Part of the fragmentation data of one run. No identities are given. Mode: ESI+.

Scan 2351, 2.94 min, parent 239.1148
- above 60% of base peak: 86.098
- 25-60%: 69.074 98.979 112.080
- 5-25%: 71.034 137.114 141.917 154.069 155.100 155.836 157.079 159.844 160.000 160.830 161.127 161.878 162.861 163.153 163.861 164.027 166.892 170.051 174.937 177.793 178.203 180.114 182.093 188.063 189.136 190.170 191.049 193.125 205.827 218.069 219.753 234.787

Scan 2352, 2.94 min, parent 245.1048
- above 60% of base peak: 102.038 113.038
- 25-60%: 70.066 85.014 86.100 116.079 142.036
- 5-25%: 41.031 41.971 57.035 58.998 69.069 87.031 96.014 98.059 102.976 110.066 114.042 129.871 130.069 143.078 149.014 149.870 154.986 156.055 160.888 161.938 162.126 163.211 163.915 170.033 197.089 198.092 200.063 202.056 228.047

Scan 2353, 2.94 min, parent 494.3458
- above 60% of base peak: 104.110 184.080
- 25-60%: 494.347
- 5-25%: 86.099 476.335
- below 5%: 60.083 125.002 258.119 311.270

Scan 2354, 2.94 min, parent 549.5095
- above 60% of base peak: 184.080 494.344
- 25-60%: 104.110 549.516
- 5-25%: 57.071 95.089 135.122 237.234 239.244 311.272 476.329
- below 5%: 67.054 69.076 71.087 93.075 97.102 109.104 121.105 123.121 137.138 149.136 151.154 166.060 177.033 177.160 185.078 186.170 211.217 219.220 234.749 252.268 254.997 258.126 265.223 274.096 313.254

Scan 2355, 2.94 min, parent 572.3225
- above 60% of base peak: 572.318
- 25-60%: 262.062 549.520
- 5-25%: 54.917 104.113 121.159 136.066 160.041 176.192 211.174 219.849 231.271 237.223 240.984 260.792 261.033 280.833 302.136 311.270 331.051 331.652 340.714 357.176 362.093 363.868 364.027 392.330 404.784 417.979 448.335 479.665 482.578 501.573 528.402 554.277 565.009

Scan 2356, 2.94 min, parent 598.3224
- above 60% of base peak: 598.321
- 25-60%: 362.099
- 5-25%: 40.945 81.093 106.858 136.062 169.129 208.069 217.057 237.221 248.776 282.789 285.001 285.236 303.029 314.277 344.090 351.220 360.405 361.086 366.912 383.418 461.551 461.895 464.369 465.963 492.318 502.297 503.056 540.256 548.028 550.139 553.229 572.063 572.329 580.301

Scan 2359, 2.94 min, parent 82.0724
- above 60% of base peak: 41.026 54.045
- 25-60%: 42.034 45.058 52.026 52.930 59.896 60.083 62.051 67.090 71.021 77.897 82.076

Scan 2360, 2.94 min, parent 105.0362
- above 60% of base peak: 77.041
- 25-60%: 51.023
- 5-25%: 43.017 45.034 47.072 50.017 51.944 53.037 57.013 61.081 68.989 69.926 70.049 72.069 73.071 73.976 80.074 81.043 84.070 92.862 93.096 95.051 100.860 101.105 101.922

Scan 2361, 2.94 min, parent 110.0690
- above 60% of base peak: 82.072
- 25-60%: 54.043
- 5-25%: 52.030 58.072
- below 5%: 86.066

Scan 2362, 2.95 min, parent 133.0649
- above 60% of base peak: 54.044 82.072
- 25-60%: 52.031 74.933 110.076
- 5-25%: 43.026 46.072 48.010 49.965 54.907 56.993 57.971 58.073 58.966 66.018 75.942 76.977 78.035 79.077 83.029 85.901 86.072 88.914 90.900 91.056 93.046 93.921 97.007 104.966 113.919 115.890 116.047 120.009 122.033 125.032

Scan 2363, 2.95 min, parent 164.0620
- above 60% of base peak: 119.037 121.054
- 25-60%: 92.028
- 5-25%: 42.036 57.071 68.027 69.046 79.029 94.042 96.057 107.076 122.034 122.887 147.036 164.061
- below 5%: 40.998 42.911 45.978 47.958 48.902 52.917 55.058 126.035 127.956 129.920 130.911 131.837 132.174 134.026 134.896 136.062 138.109 140.040 143.875 144.151 144.961

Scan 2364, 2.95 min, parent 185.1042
- above 60% of base peak: 110.069
- 25-60%: 82.072
- below 5%: 58.072

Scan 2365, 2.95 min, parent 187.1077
- above 60% of base peak: 110.070
- 25-60%: 82.072
- 5-25%: 58.071 111.069 112.071
- below 5%: 54.042 59.075 83.077 84.078 86.065 100.088

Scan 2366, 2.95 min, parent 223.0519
- above 60% of base peak: 112.077 149.026
- 25-60%: 55.056 110.075 121.034 179.063
- 5-25%: 67.979 70.069 84.078 88.025 103.050 111.069 119.000 120.077 129.062 151.182 152.059 152.871 153.028 154.018 154.167 154.976 156.178 156.846 160.004 163.182 163.962 164.122 165.047 166.878 172.852 177.117 180.180 181.144 189.999 207.034

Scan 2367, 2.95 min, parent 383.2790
- above 60% of base peak: 147.083 356.263
- 25-60%: 142.051 210.187 229.156 231.040 231.827 232.213 233.038 237.134 242.085 242.755 249.814 251.031 251.766 252.829 254.817 255.715 259.032 259.770 260.913 262.235 263.920 265.044 269.043 269.188 269.936 272.127 275.335 276.199 278.150 278.847 290.707 294.223 295.263 354.274

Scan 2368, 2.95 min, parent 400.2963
- above 60% of base peak: 87.056 133.066
- 25-60%: 74.027 211.215 294.213
- 5-25%: 57.069 70.033 88.041 111.121 166.087 173.072 190.087 240.235 245.832 246.269 249.124 251.972 253.097 255.762 258.257 259.326 262.053 263.192 263.936 264.781 265.152 268.239 292.088 292.288 293.356 295.304 301.016 306.016 317.870 322.217 330.657

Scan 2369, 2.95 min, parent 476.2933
- above 60% of base peak: 433.243
- 5-25%: 66.091 73.031 86.104 89.060 114.943 130.885 133.068 136.072 145.998 147.068 160.979 195.001 200.871 215.241 232.967 305.068 313.286 354.869 355.722 357.383 403.132 411.000 415.251 431.206 431.904 436.176 459.244 467.044 473.358
- below 5%: 307.059 307.971 309.302 310.190 310.712 356.390

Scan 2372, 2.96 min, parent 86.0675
- above 60% of base peak: 41.040 42.009 43.926 57.889 58.074 59.046 60.048 68.049 70.068 76.942 77.950 86.065

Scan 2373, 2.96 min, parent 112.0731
- above 60% of base peak: 82.070 83.075 95.032
- 25-60%: 42.034 42.983 43.952 45.963 52.029 53.029 53.929 54.041 55.047 56.058 57.958 58.073 67.029 68.012 70.068 71.025 74.010 79.937 84.068 89.908 97.081 97.886 100.869 101.890 102.883 103.872 105.026 106.914 107.125 108.067

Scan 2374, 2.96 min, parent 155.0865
- above 60% of base peak: 70.067 82.066 100.077 109.080
- 25-60%: 67.030
- 5-25%: 128.072
- below 5%: 40.020 41.040 42.032 43.041 54.035 55.055 57.031 68.055 69.058 80.053 83.073 100.963 107.064 110.073 111.038 143.955

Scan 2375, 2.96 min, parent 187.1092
- above 60% of base peak: 82.071 112.073
- 25-60%: 110.066
- 5-25%: 58.073 70.067 83.075 84.083 100.081 109.076 111.072 128.023
- below 5%: 46.065 55.045 59.077 60.081 67.032 72.052 74.932 81.048 86.068 86.995 88.020 105.898 112.916 117.144 118.063 119.852 121.997 122.979 126.098 127.029 128.923 131.866 153.806 154.172 179.830

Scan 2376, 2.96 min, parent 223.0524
- above 60% of base peak: 110.064 111.071 112.074 149.029 179.061
- 25-60%: 48.924 57.068 67.983 82.066 93.035 95.055 98.981 120.084 122.982 151.188 154.137 156.115 159.150 159.856 163.054 164.136 165.054 167.052 170.079 170.851 171.188 171.994 172.965 173.955 178.135 181.204 187.176 191.012 193.127 205.077 205.992

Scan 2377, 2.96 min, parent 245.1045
- above 60% of base peak: 70.067 85.012
- 25-60%: 102.041 110.072 113.032 116.071 142.038
- 5-25%: 58.066 58.997 69.056 80.051 82.077 86.100 96.011 102.970 109.104 114.035 151.874 156.062 161.179 162.021 163.038 166.069 170.875 171.165 173.077 173.949 178.943 179.799 182.019 184.839 187.973 189.999 191.975 196.209 245.101

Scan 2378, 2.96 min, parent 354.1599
- above 60% of base peak: 150.060 152.075
- 25-60%: 130.068 163.092 225.093 249.111 275.130 281.137 293.134
- 5-25%: 134.063 136.079 146.064 154.090 157.075 158.095 159.093 169.078 175.093 181.098 188.073 207.083 263.130 267.117 279.126 280.129 292.155 310.165 354.165
- below 5%: 116.070 122.069 132.082 140.077 167.088 189.074 219.087 221.120

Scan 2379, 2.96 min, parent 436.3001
- above 60% of base peak: 152.075 163.087 225.102 310.165
- 25-60%: 44.050 130.066 150.059 249.115 267.130 275.135 281.137 292.155 293.139
- 5-25%: 88.969 122.008 134.065 146.042 154.085 157.079 158.089 159.098 236.987 255.136 255.980 256.757 257.178 259.188 262.832 263.139 264.169 266.302 271.966 272.273 277.993 280.132 377.079

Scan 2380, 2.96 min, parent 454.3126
- above 60% of base peak: 44.051 313.286
- 5-25%: 62.061 155.016 282.295
- below 5%: 57.072 83.090 95.087 104.111 173.028 198.056 216.069 239.244 393.255

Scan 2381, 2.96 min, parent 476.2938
- above 60% of base peak: 313.291 433.245
- 5-25%: 44.050 216.069 282.293 415.230
- below 5%: 50.950 62.063 95.066 101.980 104.107 133.098 141.998 146.005 148.188 173.022 185.090 239.253 242.825 257.248 293.888 296.292 313.856 330.276 331.142 331.869 334.951 335.270 339.877 340.141 347.241 347.696 358.058 393.246 442.379 454.344

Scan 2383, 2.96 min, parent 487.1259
- above 60% of base peak: 341.319
- 25-60%: 151.054 184.087 311.069 339.069
- 5-25%: 44.048 99.059 104.110 140.014 155.035 170.038 183.025 185.048 187.012 189.020 198.052 213.018 217.018 228.040 236.046 245.112 258.071 267.273 272.113 280.974 292.055 310.330 313.149 328.292 339.281 340.296 384.081 412.095 421.274 464.314 482.371

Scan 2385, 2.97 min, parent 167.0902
- above 60% of base peak: 94.071 110.069 122.069 150.060
- 25-60%: 58.073 67.055 80.051 82.076 93.058 106.066 121.089 135.023 149.077
- 5-25%: 47.986 49.931 52.935 53.040 54.037 56.037 61.043 65.037 68.014 95.055 104.047 108.051 111.069 113.009 122.905 125.082 129.165 131.070 132.862 134.014 136.069 138.065 139.071

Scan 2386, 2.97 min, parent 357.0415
- above 60% of base peak: 202.882 315.017
- 25-60%: 60.032 71.088 87.017 113.954 122.065 150.064 190.007 225.140 226.094 227.006 228.104 231.036 234.807 235.112 238.200 240.069 242.934 244.296 250.141 252.822 254.156 254.772 255.149 257.110 261.060 262.228 265.008 265.227 266.027 266.940 267.946 270.092 273.015 351.820

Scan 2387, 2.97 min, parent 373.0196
- above 60% of base peak: 136.066
- 25-60%: 137.067 197.987 205.984 330.994
- 5-25%: 102.062 164.063 165.000 242.153 248.962 250.824 253.007 254.077 254.279 258.189 259.319 260.001 262.313 266.109 266.210 266.804 268.022 268.932 273.010 273.113 274.282 275.090 275.251 275.995 278.134 278.997 283.089 284.325 285.058 298.723 339.830

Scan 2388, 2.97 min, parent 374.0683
- above 60% of base peak: 315.022
- 5-25%: 86.098 136.071 190.001 273.010 357.040
- below 5%: 46.066 60.053 63.913 69.940 97.015 103.070 141.095 142.033 193.039 196.182 197.977 218.007 233.046 255.987 256.106 258.180 262.315 263.945 264.235 267.103 286.098 289.969 291.291 294.367 295.282 296.249 297.004 297.241 311.200 318.165

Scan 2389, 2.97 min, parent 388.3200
- above 60% of base peak: 85.029
- 25-60%: 111.046 129.062 145.059 388.323
- 5-25%: 55.057 57.077 60.083 71.087 72.087 86.100 89.058 93.056 101.061 103.048 109.104 118.028 125.092 136.067 144.106 147.073 149.986 175.972 197.993 209.193 213.008 213.960 227.205 240.186 269.146 311.235 315.040 315.152 342.150 353.219 375.356

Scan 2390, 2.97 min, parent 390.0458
- above 60% of base peak: 331.002
- 25-60%: 136.064 373.016
- 5-25%: 85.029 97.033 205.984
- below 5%: 107.089 111.046 133.040 158.066 181.089 187.967 201.048 213.967 214.955 218.119 259.124 264.100 266.061 268.013 269.788 270.855 271.172 285.860 288.998 295.069 295.963 298.704 300.049 313.970 316.118 344.277 349.018 355.009 371.879 388.323

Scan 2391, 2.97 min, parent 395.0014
- above 60% of base peak: 395.004
- 25-60%: 227.979 331.012 376.989
- 5-25%: 71.080 119.089 136.066 158.042 205.029 205.990 223.994 226.737 238.219 248.920 266.004 267.289 268.704 271.837 272.150 273.908 274.725 279.074 280.977 284.806 285.129 287.733 294.155 298.233 308.938 322.386 335.960 349.013 358.130 358.960 373.013 378.281

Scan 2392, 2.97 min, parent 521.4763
- above 60% of base peak: 83.084 184.082
- 25-60%: 69.070 95.089 135.123 137.137 185.051 207.172 237.227 239.251 249.925 279.182 292.893 311.269 312.297 314.327 315.978 318.291 320.843 320.999 325.860 325.969 327.178 362.245 368.205 369.339 370.404 370.782 372.693 374.363 374.956 375.062 375.296 383.987 394.979 470.372

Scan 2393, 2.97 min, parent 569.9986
- above 60% of base peak: 380.992 395.001
- 25-60%: 570.000
- 5-25%: 79.067 104.105 184.053 194.969 256.264 277.782 350.140 350.709 352.730 353.116 353.274 379.025 385.291 385.909 390.200 392.940 395.996 399.724 400.680 401.122 401.950 402.235 402.979 404.696 410.356 411.698 413.242 416.761 433.921 487.713 520.606 521.482 523.193

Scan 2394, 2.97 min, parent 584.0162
- above 60% of base peak: 394.998
- 25-60%: 381.000
- 5-25%: 63.046 184.082 241.050 269.229 298.245 308.296 365.231 367.168 368.178 370.422 372.104 386.796 387.438 391.331 391.834 402.976 442.414 447.026 449.204 450.092 454.431 457.207 457.898 458.792 459.743 459.846 474.474 481.159 516.263 524.281 533.219 542.515 548.189 570.245

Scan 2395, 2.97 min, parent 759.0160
- above 60% of base peak: 184.083
- 25-60%: 281.069 387.017 395.009 570.010 583.986 759.007
- 5-25%: 104.101 113.058 138.037 246.152 246.908 282.064 298.102 308.968 326.718 341.046 355.091 363.000 367.372 415.053 430.104 493.772 504.128 526.300 542.466 574.495 615.524 653.831 667.014 675.395 698.207 713.673 723.237 731.698 738.973

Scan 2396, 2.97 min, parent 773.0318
- above 60% of base peak: 584.020 758.628 759.580
- 25-60%: 184.089 325.297 395.004 441.693 511.386 554.283 557.398 561.983 565.279 565.446 566.306 568.113 568.723 570.027 572.052 573.512 573.808 581.987 585.005 585.856 588.478 590.955 594.836 595.542 596.647 614.879 628.841 698.096 715.270 755.256 759.007 759.232 773.033

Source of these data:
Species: Homo sapiens
Acquired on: ABI Sciex 6600 TripleTOF
Preparation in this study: Cells extracted with acetonitrile:methanol:water 2:2:1 with labeled internal standards, homogenized, sonicated, dried, reconstituted in 50% acetonitrile; HILIC (BEH Amide) UPLC with TripleTOF 6600 IDA, positive mode.
Genotype: wild type
Material: breast cancer cells
Strain: MCF-7
Sample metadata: chromatography: Reversed phase; ACQUITY UPLC BEH Amide (100 x 2.1mm,1.7um)
Study: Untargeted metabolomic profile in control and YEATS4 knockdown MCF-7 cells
